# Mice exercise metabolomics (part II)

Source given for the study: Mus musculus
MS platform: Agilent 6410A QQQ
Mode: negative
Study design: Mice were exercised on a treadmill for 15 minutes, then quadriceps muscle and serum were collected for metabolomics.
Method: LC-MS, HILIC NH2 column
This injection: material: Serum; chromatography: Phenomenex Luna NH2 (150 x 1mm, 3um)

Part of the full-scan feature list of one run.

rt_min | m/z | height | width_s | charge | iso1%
12.20 | 669.459 | 1.5e4 | 11 | 1 | 43
12.22 | 151.028 | 5.0e4 | 13 | - | -
12.32 | 655.444 | 5.9e3 | 10 | 1 | 37
12.40 | 290.090 | 7.4e3 | 9 | 1 | 20
12.43 | 195.052 | 9.8e3 | 9 | 1 | 10
12.58 | 247.043 | 1.5e4 | 120 | - | -
12.60 | 324.094 | 4.5e3 | 8 | - | -
12.67 | 249.039 | 6.8e3 | 107 | - | -
12.73 | 172.961 | 5.1e3 | 17 | - | -
12.87 | 208.936 | 1.0e4 | 102 | 1 | 10
12.88 | 286.913 | 6.2e3 | 85 | - | -
12.93 | 210.933 | 4.9e3 | 22 | - | -
13.00 | 232.926 | 8.8e3 | 88 | - | -
13.07 | 172.959 | 5.3e3 | 124 | - | -
13.15 | 197.809 | 5.0e3 | 164 | - | -
13.18 | 132.031 | 7.8e4 | 8 | 1 | 5
13.25 | 167.023 | 1.8e4 | 9 | - | -
13.33 | 146.048 | 2.6e5 | 8 | 1 | 6
13.33 | 128.037 | 2.7e4 | 9 | 1 | 7
13.33 | 168.029 | 9.7e3 | 10 | 1 | 11
13.33 | 331.058 | 9.2e3 | 8 | 1 | 17
13.33 | 204.006 | 8.4e3 | 10 | - | -
13.33 | 315.083 | 7.9e3 | 7 | - | -
13.33 | 219.981 | 4.6e3 | 10 | - | -
13.37 | 184.004 | 7.8e3 | 10 | - | -
13.52 | 540.054 | 2.0e4 | 9 | 1 | 21
13.52 | 662.101 | 8.4e3 | 9 | 1 | 27
13.87 | 980.017 | 6.4e4 | 228 | 1 | 20
13.88 | 805.986 | 5.9e3 | 106 | 1 | 21
13.98 | 175.052 | 7.9e3 | 5 | - | -
14.02 | 621.336 | 4.7e3 | 12 | 1 | 42
14.18 | 255.236 | 4.7e3 | 51 | - | -
14.65 | 236.864 | 7.2e3 | 53 | - | -
14.65 | 140.015 | 4.5e3 | 11 | - | -
14.73 | 207.072 | 5.2e3 | 61 | 1 | 17
14.75 | 154.919 | 5.6e3 | 58 | - | -
15.02 | 175.045 | 8.0e3 | 7 | - | -
15.02 | 255.235 | 4.6e3 | 64 | 1 | 18
15.18 | 344.035 | 5.4e4 | 14 | 1 | 14
15.20 | 306.079 | 2.5e5 | 13 | 1 | 12
15.20 | 328.061 | 7.5e3 | 14 | - | -
15.20 | 381.993 | 5.0e3 | 13 | 1 | 19
15.22 | 272.092 | 1.0e4 | 14 | - | -
15.22 | 417.967 | 1.0e4 | 15 | 1 | 14
15.22 | 651.117 | 5.5e3 | 10 | 1 | 33
15.33 | 248.976 | 5.8e3 | 92 | - | -
15.35 | 207.071 | 5.0e3 | 33 | - | -
15.43 | 431.230 | 1.8e4 | 8 | 1 | 24
15.43 | 417.215 | 9.6e3 | 7 | 1 | 26
15.47 | 417.213 | 9.4e3 | 10 | 1 | 27
15.48 | 403.199 | 5.3e3 | 8 | - | -
15.57 | 172.963 | 5.6e3 | 6 | - | -
15.62 | 247.044 | 1.2e4 | 107 | - | -
15.67 | 249.038 | 4.7e3 | 116 | - | -
15.75 | 207.072 | 4.7e3 | 23 | 1 | 20
15.78 | 172.959 | 6.7e3 | 11 | - | -
15.82 | 172.962 | 6.6e3 | 14 | 1 | 13
15.87 | 188.058 | 5.2e3 | 7 | - | -
15.90 | 174.043 | 3.0e4 | 6 | - | -
15.90 | 175.046 | 9.6e3 | 116 | - | -
15.98 | 147.039 | 2.6e4 | 4 | 1 | 5
15.98 | 129.028 | 7.0e3 | 4 | - | -
16.00 | 175.054 | 8.3e3 | 18 | - | -
16.00 | 306.086 | 6.3e3 | 17 | - | -
16.00 | 613.145 | 5.9e3 | 8 | 1 | 25
16.03 | 600.118 | 9.9e3 | 8 | 1 | 20
16.07 | 119.029 | 1.3e4 | 9 | - | -
16.07 | 135.039 | 6.1e3 | 9 | - | -
16.08 | 133.025 | 1.3e5 | 9 | 1 | 5
16.08 | 137.038 | 5.2e4 | 9 | - | -
16.08 | 115.014 | 2.7e4 | 9 | 1 | 5
16.08 | 586.103 | 1.0e4 | 9 | 1 | 24
16.08 | 71.023 | 5.6e3 | 7 | - | -
16.20 | 229.020 | 4.7e4 | 8 | 1 | 8
16.20 | 606.079 | 1.1e4 | 9 | 1 | 23
16.20 | 357.095 | 8.4e3 | 16 | - | -
16.20 | 96.978 | 6.9e3 | 8 | - | -
16.20 | 302.952 | 6.9e3 | 10 | 1 | 6
16.20 | 138.989 | 4.8e3 | 8 | - | -
16.22 | 247.049 | 8.4e3 | 8 | - | -
16.27 | 265.048 | 2.0e4 | 8 | - | -
16.30 | 784.152 | 4.9e3 | 8 | 1 | 33
16.32 | 171.070 | 1.2e4 | 8 | 1 | 8
16.33 | 565.051 | 6.8e3 | 8 | 1 | 22
16.37 | 232.931 | 6.2e3 | 17 | - | -
16.38 | 232.928 | 5.7e3 | 17 | 1 | 16
16.40 | 208.940 | 6.4e3 | 23 | - | -
16.42 | 322.050 | 2.3e4 | 7 | - | -
16.45 | 175.049 | 7.9e3 | 24 | - | -
16.53 | 172.962 | 7.4e3 | 41 | - | -
16.55 | 323.034 | 6.5e4 | 7 | 1 | 13
16.57 | 396.966 | 6.4e3 | 8 | - | -
16.57 | 360.990 | 6.1e3 | 7 | - | -
16.58 | 247.045 | 1.1e4 | 32 | 1 | 14
16.58 | 384.016 | 5.1e3 | 7 | 1 | 16
16.60 | 346.061 | 6.1e4 | 7 | 1 | 13
16.60 | 361.079 | 4.3e4 | 8 | - | -
16.60 | 419.992 | 5.2e3 | 8 | - | -
16.60 | 360.079 | 5.2e3 | 7 | - | -
16.60 | 207.073 | 4.6e3 | 32 | - | -
16.65 | 175.046 | 8.2e3 | 87 | 1 | 15
16.67 | 165.023 | 6.8e3 | 4 | - | -
16.77 | 1187.174 | 4.9e3 | 13 | - | -
16.78 | 1183.090 | 2.2e4 | 12 | - | -
16.78 | 1183.378 | 1.3e4 | 14 | - | -
16.78 | 1183.581 | 6.4e3 | 7 | - | -
16.78 | 306.078 | 5.4e3 | 16 | 1 | 16
16.80 | 1183.480 | 9.5e3 | 13 | - | -
16.80 | 1075.714 | 8.6e3 | 12 | - | -
16.80 | 1192.868 | 7.4e3 | 4 | - | -
16.83 | 1193.184 | 4.8e3 | 7 | - | -
16.88 | 170.904 | 4.7e3 | 62 | - | -
16.92 | 134.926 | 5.2e3 | 18 | - | -
16.93 | 96.973 | 8.7e3 | 9 | - | -
17.07 | 134.927 | 5.2e3 | 45 | - | -
17.10 | 352.861 | 5.0e3 | 47 | - | -
17.18 | 216.930 | 9.4e3 | 45 | - | -
17.18 | 78.961 | 7.3e3 | 52 | - | -
17.20 | 450.839 | 4.7e3 | 41 | - | -
17.23 | 368.836 | 1.1e4 | 42 | - | -
17.25 | 214.894 | 8.7e3 | 42 | - | -
17.28 | 96.971 | 1.6e4 | 43 | - | -
17.30 | 602.745 | 5.4e3 | 38 | - | -
17.32 | 330.881 | 3.6e4 | 36 | - | -
17.33 | 564.789 | 1.2e4 | 34 | - | -
17.35 | 176.938 | 4.6e4 | 35 | - | -
17.35 | 232.904 | 4.3e4 | 42 | - | -
17.35 | 466.813 | 1.5e4 | 38 | - | -
17.37 | 174.949 | 2.5e4 | 50 | - | -
17.38 | 194.948 | 5.2e4 | 36 | - | -
17.40 | 428.857 | 1.6e4 | 34 | - | -
17.40 | 700.721 | 5.5e3 | 32 | - | -
17.45 | 334.880 | 9.3e3 | 32 | - | -
17.48 | 236.904 | 1.3e4 | 37 | 1 | 7
17.48 | 314.896 | 8.7e3 | 17 | - | -
17.50 | 254.915 | 1.1e4 | 38 | - | -
17.50 | 452.806 | 4.9e3 | 33 | - | -
17.53 | 558.066 | 9.6e3 | 30 | 1 | 21
17.55 | 305.067 | 5.1e3 | 5 | - | -
17.57 | 611.146 | 6.1e4 | 6 | 1 | 27
17.57 | 252.926 | 5.2e3 | 12 | - | -
17.58 | 649.102 | 7.8e3 | 7 | 1 | 28
17.62 | 362.054 | 6.2e4 | 7 | 1 | 14
17.63 | 400.010 | 5.2e3 | 6 | 1 | 18
17.65 | 601.324 | 1.1e4 | 7 | 1 | 34
17.65 | 587.310 | 6.9e3 | 6 | 1 | 30
17.67 | 207.074 | 4.5e3 | 18 | 1 | 17
17.70 | 154.948 | 4.6e3 | 21 | - | -
17.72 | 208.937 | 9.2e3 | 17 | - | -
17.72 | 210.932 | 5.1e3 | 11 | - | -
17.73 | 172.963 | 7.8e3 | 13 | - | -
17.77 | 232.928 | 1.1e4 | 12 | 1 | 15
17.77 | 208.939 | 8.6e3 | 12 | - | -
17.77 | 286.916 | 6.7e3 | 16 | 1 | 13
17.80 | 247.045 | 8.5e3 | 14 | 1 | 15
17.85 | 482.973 | 9.5e3 | 19 | - | -
17.93 | 458.930 | 6.7e3 | 28 | 1 | 17
17.97 | 502.996 | 1.4e4 | 20 | - | -
18.00 | 445.018 | 2.8e4 | 23 | 1 | 14
18.00 | 369.024 | 1.4e4 | 25 | - | -
18.00 | 420.974 | 1.4e4 | 27 | - | -
18.00 | 422.967 | 8.8e3 | 26 | 1 | 18
18.02 | 384.997 | 7.1e4 | 24 | - | -
18.02 | 770.999 | 9.9e3 | 21 | 1 | 28
18.02 | 386.996 | 7.4e3 | 12 | - | -
18.02 | 504.986 | 5.4e3 | 19 | 1 | 22
18.03 | 558.065 | 7.2e3 | 20 | - | -
18.05 | 831.017 | 5.4e3 | 22 | 1 | 28
18.07 | 425.019 | 3.8e4 | 20 | 1 | 19
18.07 | 407.005 | 1.2e4 | 18 | 1 | 19
18.08 | 733.044 | 7.0e4 | 19 | 1 | 25
18.08 | 1119.046 | 1.6e4 | 16 | 1 | 42
18.08 | 755.043 | 1.0e4 | 17 | 1 | 29
18.10 | 386.000 | 9.5e3 | 25 | - | -
18.10 | 211.003 | 8.8e3 | 20 | 1 | 9
18.10 | 1103.072 | 7.9e3 | 16 | 1 | 40
18.12 | 347.042 | 1.2e6 | 20 | 1 | 12
18.12 | 695.089 | 4.8e5 | 14 | 1 | 23
18.12 | 1043.135 | 1.1e5 | 12 | 1 | 37
18.12 | 1081.090 | 6.2e4 | 13 | 1 | 38
18.12 | 717.070 | 1.7e4 | 19 | 1 | 25
18.12 | 135.033 | 1.5e4 | 20 | 1 | 8
18.12 | 1065.117 | 1.3e4 | 15 | 1 | 37
18.12 | 267.075 | 8.5e3 | 18 | 1 | 15
18.12 | 1062.109 | 4.6e3 | 10 | 2 | 80
18.15 | 651.132 | 7.0e4 | 7 | 1 | 23
18.15 | 285.075 | 1.8e4 | 7 | 1 | 15
18.17 | 303.085 | 4.0e4 | 8 | 1 | 14
18.17 | 637.115 | 5.7e3 | 5 | 1 | 28
18.18 | 289.070 | 1.2e4 | 6 | 1 | 14
18.20 | 271.061 | 6.7e3 | 6 | - | -
18.20 | 405.000 | 5.8e3 | 26 | - | -
18.37 | 210.935 | 5.5e3 | 17 | - | -
18.40 | 208.938 | 1.1e4 | 20 | - | -
18.40 | 288.910 | 4.5e3 | 9 | - | -
18.42 | 175.046 | 8.8e3 | 165 | - | -
18.42 | 247.045 | 8.6e3 | 20 | - | -
18.43 | 286.915 | 8.6e3 | 19 | - | -
18.45 | 232.928 | 1.3e4 | 20 | - | -
18.62 | 191.022 | 3.3e5 | 10 | 1 | 7
18.62 | 197.042 | 5.3e4 | 10 | - | -
18.62 | 111.011 | 2.1e4 | 10 | 1 | 8
18.62 | 294.996 | 2.0e4 | 12 | 1 | 13
18.62 | 116.028 | 6.9e3 | 10 | - | -
18.65 | 411.079 | 5.3e3 | 12 | - | -
18.65 | 293.998 | 4.5e3 | 8 | - | -
18.68 | 207.071 | 4.7e3 | 152 | - | -
18.73 | 129.022 | 1.3e4 | 9 | 1 | 8
18.75 | 173.010 | 9.5e3 | 17 | 1 | 9
18.83 | 154.950 | 5.9e3 | 45 | - | -
18.90 | 247.044 | 6.9e3 | 16 | 1 | 18
18.92 | 232.929 | 1.6e4 | 6 | - | -
18.92 | 208.938 | 1.3e4 | 15 | - | -
18.93 | 172.963 | 1.1e4 | 12 | - | -
19.00 | 247.043 | 7.8e3 | 19 | - | -
19.02 | 154.948 | 6.3e3 | 9 | - | -
19.30 | 286.919 | 1.0e4 | 11 | - | -
19.30 | 175.050 | 7.4e3 | 11 | - | -
19.30 | 247.047 | 6.9e3 | 11 | - | -
19.35 | 463.983 | 1.3e4 | 9 | - | -
19.38 | 426.024 | 1.1e5 | 8 | 1 | 13
19.38 | 463.979 | 1.4e4 | 9 | 1 | 13
19.38 | 448.006 | 5.2e3 | 8 | - | -
19.60 | 247.043 | 7.1e3 | 23 | 1 | 14
19.88 | 208.937 | 1.7e4 | 71 | - | -
19.93 | 338.993 | 4.7e3 | 8 | - | -
20.05 | 154.950 | 7.8e3 | 65 | - | -
20.25 | 208.937 | 1.8e4 | 23 | - | -
20.25 | 210.934 | 7.8e3 | 85 | - | -
20.27 | 154.952 | 7.3e3 | 10 | - | -
20.35 | 207.072 | 5.5e3 | 74 | 1 | 19
20.42 | 286.914 | 1.4e4 | 111 | - | -
20.50 | 288.912 | 6.9e3 | 108 | - | -
20.52 | 210.933 | 7.9e3 | 9 | - | -
20.53 | 232.927 | 2.3e4 | 98 | - | -
20.53 | 154.950 | 7.5e3 | 27 | - | -
20.68 | 232.927 | 2.3e4 | 52 | - | -
20.70 | 258.924 | 4.8e3 | 52 | - | -
20.72 | 247.043 | 4.8e3 | 5 | - | -
20.75 | 210.933 | 7.8e3 | 7 | - | -
20.77 | 208.937 | 1.7e4 | 48 | - | -
20.88 | 286.915 | 1.4e4 | 24 | - | -
20.90 | 247.045 | 4.6e3 | 18 | - | -
21.22 | 175.046 | 9.7e3 | 22 | - | -
21.32 | 172.961 | 1.8e4 | 154 | - | -
21.32 | 207.073 | 5.3e3 | 48 | - | -
21.43 | 286.914 | 1.4e4 | 22 | - | -
21.43 | 154.950 | 8.8e3 | 48 | - | -
21.45 | 980.017 | 5.5e4 | 448 | 1 | 22
21.45 | 955.972 | 2.0e4 | 448 | 1 | 21
21.45 | 966.001 | 7.6e3 | 448 | 1 | 26
21.45 | 996.011 | 6.1e3 | 448 | - | -
21.47 | 336.901 | 5.0e3 | 94 | - | -
21.63 | 154.949 | 8.9e3 | 7 | - | -
21.65 | 175.045 | 9.1e3 | 7 | - | -
21.67 | 208.937 | 1.7e4 | 13 | - | -
21.67 | 286.915 | 1.3e4 | 100 | - | -
21.67 | 210.934 | 6.8e3 | 7 | - | -
21.83 | 154.953 | 9.2e3 | 12 | - | -
21.95 | 232.929 | 2.1e4 | 14 | - | -
22.03 | 210.934 | 7.5e3 | 11 | 1 | 11
22.05 | 208.940 | 1.6e4 | 9 | - | -
22.05 | 154.953 | 1.0e4 | 9 | - | -
22.10 | 175.047 | 1.0e4 | 30 | - | -
22.12 | 288.913 | 6.1e3 | 16 | - | -
22.23 | 210.936 | 7.0e3 | 35 | - | -
22.32 | 208.938 | 1.5e4 | 67 | - | -
22.48 | 232.928 | 2.1e4 | 67 | - | -
22.63 | 288.914 | 5.8e3 | 41 | 1 | 17
22.65 | 258.925 | 6.7e3 | 47 | - | -
22.93 | 336.902 | 6.8e3 | 110 | - | -
23.00 | 258.923 | 7.8e3 | 29 | - | -
23.00 | 312.910 | 4.6e3 | 76 | - | -
23.07 | 210.934 | 6.9e3 | 34 | - | -
23.12 | 207.073 | 6.6e3 | 62 | - | -
23.20 | 154.951 | 1.1e4 | 77 | - | -
23.30 | 966.001 | 6.4e3 | 339 | - | -
23.30 | 210.938 | 6.2e3 | 12 | - | -
23.33 | 175.050 | 1.1e4 | 12 | 1 | 13
23.35 | 286.918 | 1.2e4 | 15 | - | -
23.37 | 172.965 | 2.2e4 | 12 | - | -
23.37 | 208.942 | 1.4e4 | 12 | - | -
23.40 | 207.076 | 6.2e3 | 14 | - | -
23.47 | 207.072 | 6.4e3 | 33 | 1 | 16
23.52 | 258.927 | 7.6e3 | 17 | - | -
23.60 | 232.932 | 2.0e4 | 13 | - | -
23.60 | 208.942 | 1.4e4 | 9 | - | -
23.60 | 175.050 | 1.1e4 | 9 | - | -
23.65 | 172.965 | 2.3e4 | 9 | - | -
23.67 | 154.950 | 1.2e4 | 29 | - | -
23.67 | 288.914 | 5.5e3 | 56 | 1 | 19
23.75 | 208.937 | 1.5e4 | 33 | - | -
23.83 | 978.979 | 7.6e3 | 4 | - | -
23.85 | 312.912 | 4.7e3 | 41 | - | -
23.91 | 232.931 | 2.0e4 | 12 | - | -
23.91 | 208.941 | 1.5e4 | 12 | - | -
23.98 | 154.953 | 1.2e4 | 12 | - | -
24.00 | 207.075 | 6.9e3 | 18 | - | -
24.01 | 175.047 | 1.2e4 | 119 | - | -
24.03 | 172.965 | 2.2e4 | 12 | - | -
24.03 | 258.928 | 7.9e3 | 12 | - | -
24.10 | 258.924 | 8.5e3 | 40 | - | -
24.11 | 232.928 | 2.1e4 | 13 | - | -
24.13 | 154.950 | 1.2e4 | 12 | - | -
24.13 | 286.915 | 1.2e4 | 50 | - | -
24.18 | 207.072 | 6.5e3 | 10 | - | -
24.26 | 312.912 | 5.5e3 | 24 | 1 | 30
24.28 | 208.940 | 1.5e4 | 18 | 1 | 12
24.30 | 312.915 | 4.8e3 | 10 | - | -
24.31 | 286.920 | 1.1e4 | 10 | - | -
24.31 | 288.918 | 5.0e3 | 7 | - | -
24.46 | 232.929 | 2.1e4 | 28 | - | -
24.51 | 288.914 | 5.7e3 | 21 | - | -
24.53 | 154.952 | 1.3e4 | 28 | - | -
24.53 | 175.048 | 1.2e4 | 28 | - | -
24.55 | 312.912 | 4.9e3 | 21 | - | -
24.58 | 208.938 | 1.4e4 | 11 | - | -
24.65 | 172.962 | 2.4e4 | 28 | - | -
24.65 | 336.903 | 8.2e3 | 131 | - | -
24.66 | 286.917 | 1.1e4 | 31 | - | -
24.66 | 207.074 | 6.6e3 | 28 | 1 | 16
24.73 | 232.931 | 2.0e4 | 11 | - | -
24.80 | 258.928 | 8.2e3 | 11 | - | -
24.85 | 208.941 | 1.5e4 | 11 | - | -
24.88 | 210.939 | 6.6e3 | 13 | - | -
24.96 | 172.965 | 2.4e4 | 17 | - | -
25.01 | 312.913 | 5.3e3 | 43 | - | -
25.10 | 154.951 | 1.3e4 | 66 | - | -
25.11 | 286.917 | 1.3e4 | 90 | - | -
25.21 | 232.929 | 2.0e4 | 54 | - | -
25.23 | 288.915 | 5.9e3 | 45 | - | -
25.28 | 172.962 | 2.5e4 | 59 | - | -
25.28 | 208.939 | 1.6e4 | 29 | - | -
25.50 | 247.045 | 4.6e3 | 52 | 1 | 17
25.70 | 208.939 | 1.6e4 | 31 | - | -
25.71 | 336.903 | 7.5e3 | 59 | - | -
25.76 | 258.925 | 8.6e3 | 29 | - | -
25.81 | 172.964 | 2.5e4 | 24 | - | -
25.88 | 175.048 | 1.2e4 | 81 | - | -
25.90 | 210.937 | 7.6e3 | 15 | - | -
25.90 | 312.911 | 5.1e3 | 34 | - | -
26.01 | 232.931 | 2.0e4 | 24 | - | -
26.03 | 258.929 | 8.3e3 | 10 | - | -
26.06 | 208.942 | 1.6e4 | 9 | - | -
26.21 | 312.910 | 4.9e3 | 11 | - | -
26.26 | 208.939 | 1.6e4 | 20 | - | -
26.26 | 154.951 | 1.3e4 | 20 | 1 | 13
26.28 | 172.965 | 2.4e4 | 8 | - | -
26.31 | 207.074 | 7.9e3 | 20 | - | -
26.35 | 232.931 | 1.9e4 | 11 | - | -
26.35 | 175.050 | 1.2e4 | 11 | - | -
26.35 | 312.913 | 4.7e3 | 14 | 1 | 36
26.40 | 232.928 | 2.0e4 | 20 | - | -
26.41 | 258.926 | 8.9e3 | 19 | 1 | 21
26.41 | 288.913 | 5.3e3 | 20 | - | -
26.43 | 247.047 | 4.6e3 | 20 | - | -
26.51 | 312.917 | 5.2e3 | 5 | - | -
26.55 | 172.967 | 2.5e4 | 5 | - | -
26.55 | 286.920 | 1.2e4 | 8 | 1 | 19
26.55 | 258.930 | 8.1e3 | 5 | - | -
26.60 | 258.927 | 7.9e3 | 31 | - | -
26.61 | 232.931 | 2.1e4 | 29 | - | -
26.63 | 136.943 | 4.9e3 | 46 | - | -
26.73 | 175.049 | 1.4e4 | 16 | - | -
26.75 | 210.937 | 9.7e3 | 15 | - | -
26.78 | 154.953 | 1.6e4 | 29 | - | -
26.80 | 208.942 | 2.0e4 | 54 | - | -
26.85 | 172.965 | 2.8e4 | 54 | - | -
26.95 | 286.919 | 1.2e4 | 51 | - | -
26.98 | 175.050 | 1.7e4 | 9 | - | -
27.00 | 247.048 | 7.8e3 | 9 | - | -
27.06 | 207.077 | 1.1e4 | 24 | - | -
27.06 | 255.241 | 8.1e3 | 36 | 1 | 19
27.08 | 248.981 | 2.4e4 | 22 | - | -
27.10 | 249.040 | 5.2e3 | 21 | - | -
27.31 | 210.938 | 9.2e3 | 144 | - | -
27.38 | 247.050 | 9.4e3 | 28 | - | -
27.46 | 248.978 | 4.7e3 | 30 | - | -
27.50 | 154.952 | 7.8e3 | 7 | - | -
27.51 | 232.929 | 1.8e4 | 175 | - | -
27.51 | 255.237 | 4.8e3 | 7 | - | -
27.53 | 208.940 | 1.9e4 | 92 | - | -
27.53 | 247.045 | 8.8e3 | 7 | - | -
27.56 | 288.914 | 5.8e3 | 29 | - | -
27.60 | 175.050 | 1.9e4 | 16 | - | -
27.63 | 154.952 | 6.8e3 | 147 | - | -
27.71 | 286.917 | 1.2e4 | 29 | - | -
27.73 | 172.965 | 1.3e4 | 23 | - | -
27.86 | 207.074 | 1.3e4 | 17 | - | -
27.93 | 247.046 | 9.0e3 | 23 | - | -
27.98 | 175.052 | 1.9e4 | 12 | - | -
27.98 | 286.921 | 1.0e4 | 12 | - | -
28.05 | 288.917 | 5.3e3 | 41 | - | -
28.16 | 288.913 | 4.6e3 | 12 | - | -
28.25 | 286.916 | 1.0e4 | 138 | - | -
28.91 | 175.048 | 2.1e4 | 70 | - | -
28.93 | 255.239 | 6.1e3 | 66 | - | -
29.16 | 208.939 | 1.4e4 | 36 | - | -
29.21 | 172.962 | 9.3e3 | 78 | - | -
29.23 | 207.075 | 1.4e4 | 101 | - | -
